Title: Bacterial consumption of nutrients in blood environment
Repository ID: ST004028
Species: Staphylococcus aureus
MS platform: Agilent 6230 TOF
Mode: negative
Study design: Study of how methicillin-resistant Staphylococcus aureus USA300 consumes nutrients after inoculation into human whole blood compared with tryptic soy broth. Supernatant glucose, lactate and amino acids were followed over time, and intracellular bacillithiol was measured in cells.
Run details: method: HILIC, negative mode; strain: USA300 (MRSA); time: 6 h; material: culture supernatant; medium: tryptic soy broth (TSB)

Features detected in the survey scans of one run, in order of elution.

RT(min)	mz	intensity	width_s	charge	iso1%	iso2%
11.65	421.221	3.7e4	6	-	-	-
11.65	372.223	3.2e4	11	-	-	-
11.65	832.422	3.0e4	7	1	55	23
11.65	521.284	2.2e4	13	-	-	-
11.65	211.082	1.3e4	7	-	-	-
11.65	471.212	1.2e4	8	-	-	-
11.65	492.256	1.1e4	17	-	-	-
11.65	260.135	1.1e4	6	-	-	-
11.65	474.240	1.1e4	7	-	-	-
11.65	636.403	9.7e3	15	-	-	-
11.65	566.289	9.4e3	9	-	-	-
11.65	443.261	8.6e3	14	-	-	-
11.65	323.075	8.2e3	18	-	-	-
11.65	299.049	7.7e3	13	-	-	-
11.65	86.988	7.5e3	13	-	-	-
11.65	596.367	7.2e3	12	-	-	-
11.65	409.189	7.1e3	6	-	-	-
11.65	611.293	7.1e3	9	-	-	-
11.65	700.333	6.6e3	5	-	-	-
11.65	606.290	6.2e3	13	-	-	-
11.65	182.987	5.6e3	13	-	-	-
11.67	337.163	3.2e4	12	-	-	-
11.67	407.214	2.3e4	9	-	-	-
11.67	517.282	2.3e4	10	-	-	-
11.67	402.232	1.9e4	12	1	30	-
11.67	415.182	1.7e4	12	-	-	-
11.67	683.403	1.5e4	12	-	-	-
11.67	477.251	1.4e4	13	-	-	-
11.67	339.158	1.4e4	8	-	-	-
11.67	539.277	1.0e4	9	-	-	-
11.67	475.233	1.0e4	11	-	-	-
11.67	280.961	1.0e4	19	-	-	-
11.67	618.330	9.3e3	11	-	-	-
11.67	496.248	8.7e3	5	-	-	-
11.67	518.278	7.4e3	8	-	-	-
11.67	489.204	7.3e3	5	-	-	-
11.67	684.393	7.3e3	9	-	-	-
11.67	247.057	6.8e3	26	-	-	-
11.67	441.054	6.3e3	12	-	-	-
11.67	352.163	6.2e3	4	-	-	-
